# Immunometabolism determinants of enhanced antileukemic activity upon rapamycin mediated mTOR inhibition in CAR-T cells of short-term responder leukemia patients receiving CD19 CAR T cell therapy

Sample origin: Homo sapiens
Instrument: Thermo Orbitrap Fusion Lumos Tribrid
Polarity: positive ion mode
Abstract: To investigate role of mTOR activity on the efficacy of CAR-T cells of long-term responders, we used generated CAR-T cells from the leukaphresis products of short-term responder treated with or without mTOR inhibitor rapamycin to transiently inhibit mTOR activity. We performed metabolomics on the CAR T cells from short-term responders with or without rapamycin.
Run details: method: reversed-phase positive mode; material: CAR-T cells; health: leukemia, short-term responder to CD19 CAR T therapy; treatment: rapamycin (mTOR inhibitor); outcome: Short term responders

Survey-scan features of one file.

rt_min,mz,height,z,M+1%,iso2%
14.32,470.260,3.0e5,-,-,-
14.33,263.164,3.7e5,-,-,-
14.33,137.060,3.4e5,-,-,-
14.33,369.152,3.3e5,-,-,-
14.33,467.225,3.1e5,-,-,-
14.34,407.243,4.7e5,-,-,-
14.34,112.520,4.1e5,-,-,-
14.34,418.280,4.0e5,-,-,-
14.34,258.170,4.0e5,-,-,-
14.34,214.217,4.0e5,-,-,-
14.34,122.101,3.6e5,-,-,-
14.34,359.206,3.3e5,-,-,-
14.34,353.269,6.4e5,-,-,-
14.34,642.362,5.5e5,-,-,-
14.34,428.337,5.3e5,-,-,-
14.34,397.293,4.9e5,-,-,-
14.34,788.610,4.5e5,-,-,-
14.34,449.290,3.6e5,-,-,-
14.34,321.169,3.4e5,-,-,-
14.34,550.323,3.2e5,-,-,-
14.35,363.289,7.8e5,-,-,-
14.35,377.267,6.8e5,-,-,-
14.35,435.309,4.4e5,-,-,-
14.35,411.311,3.9e5,-,-,-
14.35,805.554,3.3e5,-,-,-
14.35,263.237,3.3e5,-,-,-
14.35,464.249,3.3e5,-,-,-
14.37,504.309,1.8e6,1,33,-
14.37,372.347,1.6e6,-,-,-
14.37,354.337,1.2e6,-,-,-
14.37,389.269,7.9e5,-,-,-
14.37,321.242,4.9e5,-,-,-
14.37,347.243,4.7e5,-,-,-
14.37,207.101,4.3e5,-,-,-
14.37,497.236,4.2e5,-,-,-
14.37,433.293,4.1e5,-,-,-
14.37,153.127,3.8e5,-,-,-
14.37,336.326,3.7e5,-,-,-
14.37,349.237,3.6e5,-,-,-
14.37,690.563,3.5e5,-,-,-
14.37,229.144,3.1e5,-,-,-
14.38,637.469,1.2e6,2,94,-
14.38,394.329,6.9e5,-,-,-
14.38,302.160,3.0e5,-,-,-
14.39,848.630,5.4e5,-,-,-
14.39,447.100,5.2e5,-,-,-
14.39,616.460,4.8e5,-,-,-
14.39,101.509,3.7e5,-,-,-
14.39,432.296,3.2e5,-,-,-
14.40,309.279,1.3e6,-,-,-
14.40,429.089,8.6e5,-,-,-
14.40,445.241,4.8e5,-,-,-
14.40,355.211,4.8e5,-,-,-
14.40,359.168,3.8e5,-,-,-
14.40,413.179,3.6e5,-,-,-
14.40,449.326,3.2e5,-,-,-
14.40,730.594,3.1e5,-,-,-
14.40,337.237,2.8e5,-,-,-
14.41,113.964,2.2e6,-,-,-
14.41,291.269,6.1e5,-,-,-
14.41,411.238,4.7e5,-,-,-
14.41,495.257,4.4e5,-,-,-
14.41,379.211,4.2e5,-,-,-
14.41,376.197,3.6e5,-,-,-
14.41,199.169,3.2e5,-,-,-
14.41,349.273,6.5e5,-,-,-
14.42,277.180,6.9e5,-,-,-
14.42,343.286,3.9e5,-,-,-
14.42,489.230,3.5e5,-,-,-
14.42,163.148,3.2e5,-,-,-
14.44,729.591,6.0e5,-,-,-
14.44,395.168,3.5e5,-,-,-
14.44,358.295,3.0e5,-,-,-
14.44,497.273,5.6e5,-,-,-
14.44,701.560,5.1e5,-,-,-
14.44,576.411,4.6e5,-,-,-
14.44,566.319,3.3e5,-,-,-
14.45,615.455,1.6e6,2,73,-
14.45,531.408,1.1e6,-,-,-
14.45,472.363,7.0e5,-,-,-
14.45,122.100,6.4e5,-,-,-
14.45,471.220,5.9e5,-,-,-
14.45,337.202,5.3e5,-,-,-
14.45,490.301,4.9e5,-,-,-
14.45,532.385,4.2e5,-,-,-
14.45,379.173,4.1e5,-,-,-
14.45,356.288,4.1e5,-,-,-
14.45,437.255,3.1e5,-,-,-
14.46,546.488,5.6e5,-,-,-
14.46,444.332,4.8e5,-,-,-
14.46,422.239,4.4e5,-,-,-
14.46,575.304,4.3e5,-,-,-
14.46,731.542,3.4e5,-,-,-
14.46,153.127,3.2e5,-,-,-
14.47,269.211,9.7e5,-,-,-
14.47,367.284,8.1e5,-,-,-
14.47,488.358,5.7e5,-,-,-
14.47,414.322,5.2e5,-,-,-
14.47,343.211,4.3e5,-,-,-
14.47,319.194,4.1e5,-,-,-
14.47,158.154,3.6e5,-,-,-
14.47,423.310,3.6e5,-,-,-
14.48,556.303,1.4e6,-,-,-
14.48,550.322,5.0e5,-,-,-
14.48,477.231,4.7e5,-,-,-
14.48,524.307,4.0e5,-,-,-
14.48,451.269,3.8e5,-,-,-
14.48,357.300,3.7e5,-,-,-
14.48,525.305,3.6e5,-,-,-
14.48,410.275,3.3e5,-,-,-
14.48,143.959,3.2e5,-,-,-
14.48,233.154,3.1e5,-,-,-
14.49,649.401,5.5e5,-,-,-
14.49,179.143,3.9e5,-,-,-
14.49,111.044,3.7e5,-,-,-
14.50,115.964,7.6e5,-,-,-
14.50,219.174,5.0e5,-,-,-
14.50,759.573,4.8e5,-,-,-
14.50,177.091,4.0e5,-,-,-
14.50,349.200,3.6e5,-,-,-
14.50,480.280,3.5e5,-,-,-
14.50,369.264,3.4e5,-,-,-
14.51,381.300,8.2e5,-,-,-
14.51,258.243,5.9e5,-,-,-
14.51,267.232,5.3e5,-,-,-
14.51,398.326,5.1e5,-,-,-
14.51,407.243,3.9e5,-,-,-
14.51,258.170,3.6e5,-,-,-
14.51,276.180,3.4e5,-,-,-
14.51,327.008,3.3e5,-,-,-
14.52,154.990,1.7e6,-,-,-
14.52,593.442,1.7e6,2,71,-
14.52,394.329,7.2e5,-,-,-
14.52,788.610,6.0e5,-,-,-
14.52,330.191,5.6e5,-,-,-
14.52,515.283,5.2e5,-,-,-
14.52,344.207,4.8e5,-,-,-
14.52,427.194,4.2e5,-,-,-
14.52,423.275,3.6e5,-,-,-
14.53,354.337,1.4e6,-,-,-
14.53,151.148,3.9e5,-,-,-
14.54,279.159,2.1e6,1,17,-
14.54,689.559,7.9e5,-,-,-
14.54,383.168,6.6e5,-,-,-
14.54,360.311,6.5e5,-,-,-
14.54,504.309,5.5e5,-,-,-
14.54,520.340,4.7e5,-,-,-
14.54,214.217,4.5e5,-,-,-
14.54,805.554,4.3e5,-,-,-
14.54,152.107,3.7e5,-,-,-
14.54,465.284,3.5e5,-,-,-
14.54,138.099,3.4e5,-,-,-
14.54,299.258,2.9e5,-,-,-
14.55,259.169,1.2e6,-,-,-
14.55,342.300,1.2e6,-,-,-
14.55,366.300,5.7e5,-,-,-
14.55,499.289,4.5e5,-,-,-
14.55,534.327,4.5e5,-,-,-
14.55,474.306,4.2e5,-,-,-
14.55,293.211,4.2e5,-,-,-
14.55,466.301,4.1e5,-,-,-
14.55,412.343,4.0e5,-,-,-
14.55,497.236,3.9e5,-,-,-
14.56,149.023,2.1e6,-,-,-
14.56,111.522,8.9e5,-,-,-
14.56,307.263,7.8e5,-,-,-
14.56,416.337,6.5e5,-,-,-
14.56,339.271,4.8e5,-,-,-
14.56,285.132,4.3e5,-,-,-
14.56,545.344,4.2e5,-,-,-
14.56,376.197,4.2e5,-,-,-
14.56,319.263,3.7e5,-,-,-
14.56,571.309,3.6e5,-,-,-
14.56,263.164,3.4e5,-,-,-
14.57,571.429,1.7e6,2,64,-
14.57,325.274,6.6e5,-,-,-
14.57,424.255,4.5e5,-,-,-
14.57,299.185,4.1e5,-,-,-
14.57,146.977,3.4e5,-,-,-
14.57,829.615,3.4e5,-,-,-
14.58,223.064,2.2e6,-,-,-
14.58,389.112,1.8e6,1,31,-
14.58,781.557,1.5e6,-,-,-
14.58,299.062,1.1e6,-,-,-
14.58,758.568,1.0e6,-,-,-
14.58,785.583,6.7e5,-,-,-
14.58,465.430,6.7e5,-,-,-
14.58,281.051,6.4e5,-,-,-
14.58,525.180,5.8e5,-,-,-
14.58,539.283,4.8e5,-,-,-
14.58,815.697,3.8e5,-,-,-
14.58,293.137,3.7e5,-,-,-
14.58,359.206,3.5e5,-,-,-
14.60,371.101,1.5e6,1,37,-
14.60,813.684,1.2e6,-,-,-
14.60,248.059,6.6e5,-,-,-
14.60,149.045,6.2e5,-,-,-
14.60,761.588,5.6e5,-,-,-
14.60,363.219,5.1e5,-,-,-
14.60,227.201,3.2e5,-,-,-
